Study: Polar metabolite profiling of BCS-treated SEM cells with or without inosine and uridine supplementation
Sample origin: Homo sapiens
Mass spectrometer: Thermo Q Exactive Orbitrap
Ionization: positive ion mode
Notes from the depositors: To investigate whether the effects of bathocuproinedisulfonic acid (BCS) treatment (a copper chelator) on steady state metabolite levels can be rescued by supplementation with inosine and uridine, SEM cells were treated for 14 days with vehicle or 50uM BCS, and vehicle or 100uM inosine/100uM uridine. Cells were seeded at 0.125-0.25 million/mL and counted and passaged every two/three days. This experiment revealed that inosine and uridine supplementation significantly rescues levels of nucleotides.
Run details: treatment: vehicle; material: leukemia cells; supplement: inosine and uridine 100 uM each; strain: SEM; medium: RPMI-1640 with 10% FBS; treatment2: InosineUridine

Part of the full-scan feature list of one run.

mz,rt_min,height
82.014,10.29,7.1e4
152.057,10.29,7.0e4
371.315,10.29,6.7e4
447.075,10.29,6.7e4
384.295,10.29,6.6e4
100.039,10.29,5.6e4
531.970,10.30,7.2e5
348.070,10.30,5.6e5
572.996,10.30,3.9e5
589.009,10.30,1.7e5
303.047,10.30,1.4e5
142.123,10.30,8.1e4
293.050,10.30,8.1e4
292.066,10.30,7.8e4
386.049,10.30,6.7e4
106.086,10.30,6.5e4
156.102,10.30,6.2e4
267.083,10.30,6.1e4
291.032,10.32,1.1e5
526.431,10.32,9.3e4
283.175,10.32,7.4e4
138.091,10.32,7.3e4
200.184,10.32,7.0e4
280.066,10.36,1.6e5
398.073,10.36,1.4e5
420.319,10.36,1.1e5
124.039,10.36,8.6e4
349.074,10.36,7.3e4
745.991,10.36,7.3e4
538.084,10.36,7.2e4
188.128,10.38,8.0e4
518.257,10.38,7.6e4
280.100,10.38,7.4e4
212.105,10.38,6.9e4
570.457,10.38,6.6e4
251.047,10.38,5.0e4
243.026,10.40,1.2e5
234.061,10.40,7.6e4
152.071,10.40,7.1e4
335.072,10.40,5.6e4
304.033,10.40,5.5e4
247.092,10.42,6.0e5
319.113,10.42,1.9e5
403.028,10.42,7.2e4
123.092,10.42,6.5e4
129.066,10.42,5.4e4
247.056,10.44,2.1e5
463.071,10.46,1.3e5
488.125,10.46,5.8e4
391.044,10.48,3.5e5
205.082,10.48,1.1e5
375.053,10.48,7.6e4
358.367,10.48,6.5e4
248.983,10.48,6.2e4
524.125,10.48,6.1e4
387.033,10.50,2.7e5
202.035,10.50,6.8e4
386.037,10.50,6.8e4
307.065,10.52,5.9e5
249.071,10.52,1.4e5
260.197,10.52,7.6e4
485.053,10.52,7.3e4
88.039,10.52,7.3e4
134.118,10.52,6.1e4
365.069,10.54,9.0e5
360.113,10.54,8.5e5
381.042,10.54,2.3e5
184.066,10.54,1.9e5
329.047,10.54,8.6e4
163.133,10.54,7.7e4
463.089,10.54,7.5e4
166.086,10.54,7.1e4
175.148,10.54,6.8e4
189.051,10.54,6.7e4
216.196,10.54,6.5e4
477.368,10.54,6.3e4
570.457,10.54,6.1e4
106.086,10.54,6.0e4
470.114,10.56,1.6e5
267.062,10.56,6.9e4
269.211,10.56,6.8e4
447.346,10.56,5.7e4
370.097,10.56,5.1e4
275.087,10.58,8.4e5
319.077,10.58,8.4e5
181.008,10.58,7.7e5
252.993,10.58,7.3e5
296.097,10.58,6.9e5
167.082,10.58,6.7e5
213.087,10.58,6.3e5
239.066,10.58,5.4e5
303.082,10.58,4.3e5
195.077,10.58,3.3e5
203.066,10.58,2.9e5
505.070,10.58,2.8e5
482.997,10.58,2.8e5
214.071,10.58,2.4e5
129.066,10.58,1.9e5
287.087,10.58,1.9e5
159.076,10.58,1.6e5
333.085,10.58,1.5e5
245.077,10.58,1.5e5
242.066,10.58,1.5e5
172.061,10.58,1.3e5
141.066,10.58,1.2e5
268.967,10.58,1.1e5
158.045,10.58,1.1e5
288.071,10.58,1.1e5
173.056,10.58,1.1e5
212.105,10.58,9.8e4
196.982,10.58,8.3e4
438.221,10.58,7.9e4
214.032,10.58,7.4e4
458.307,10.58,7.0e4
387.064,10.58,6.8e4
269.076,10.58,6.7e4
493.080,10.58,6.4e4
215.066,10.58,6.3e4
475.069,10.60,1.4e5
343.053,10.62,4.1e5
363.150,10.62,1.7e5
631.170,10.62,1.1e5
469.000,10.62,9.3e4
431.079,10.62,6.7e4
265.055,10.62,5.7e4
251.046,10.62,5.1e4
200.128,10.62,4.9e4
484.276,10.64,1.4e5
350.156,10.64,6.8e4
228.232,10.64,6.6e4
247.988,10.64,5.5e4
263.049,10.64,4.9e4
152.057,10.64,4.5e4
386.092,10.66,9.1e4
542.116,10.66,8.1e4
463.995,10.66,6.4e4
353.324,10.66,5.5e4
404.025,10.67,2.2e5
461.996,10.67,1.3e5
147.029,10.67,6.5e4
384.295,10.67,5.9e4
442.098,10.67,5.1e4
329.032,10.69,7.2e4
183.102,10.69,7.1e4
290.145,10.69,6.4e4
506.257,10.69,5.2e4
142.050,10.69,4.4e4
462.992,10.71,4.0e5
88.112,10.71,2.4e5
184.067,10.71,1.5e5
354.083,10.71,1.1e5
81.045,10.71,7.4e4
408.006,10.71,7.2e4
93.021,10.71,5.1e4
113.023,10.73,7.9e4
388.253,10.73,5.4e4
448.022,10.75,1.1e5
415.028,10.75,1.1e5
404.103,10.75,8.9e4
299.037,10.75,7.4e4
295.050,10.75,6.5e4
400.305,10.75,6.0e4
310.310,10.75,4.6e4
330.029,10.77,2.8e5
409.058,10.77,8.0e4
189.196,10.77,5.8e4
334.984,10.79,1.3e5
455.021,10.79,5.2e4
337.329,10.79,4.5e4
333.043,10.81,3.8e5
238.038,10.81,1.6e5
340.079,10.81,1.3e5
412.961,10.81,8.2e4
445.110,10.81,6.7e4
142.086,10.81,6.2e4
488.124,10.81,5.6e4
246.001,10.81,5.6e4
349.075,10.81,5.0e4
264.054,10.81,4.6e4
249.108,10.83,7.8e5
247.092,10.83,7.6e5
185.092,10.83,6.3e5
231.097,10.83,6.3e5
201.087,10.83,1.3e5
560.126,10.83,7.9e4
72.081,10.83,6.6e4
164.128,10.83,6.6e4
200.184,10.83,6.2e4
349.016,10.83,6.1e4
335.058,10.83,5.8e4
570.457,10.83,5.2e4
502.243,10.83,5.2e4
312.126,10.83,4.5e4
323.060,10.83,4.2e4
291.032,10.85,3.0e5
746.098,10.85,2.4e5
449.034,10.85,9.8e4
358.367,10.85,6.7e4
472.047,10.85,5.8e4
417.064,10.85,5.7e4
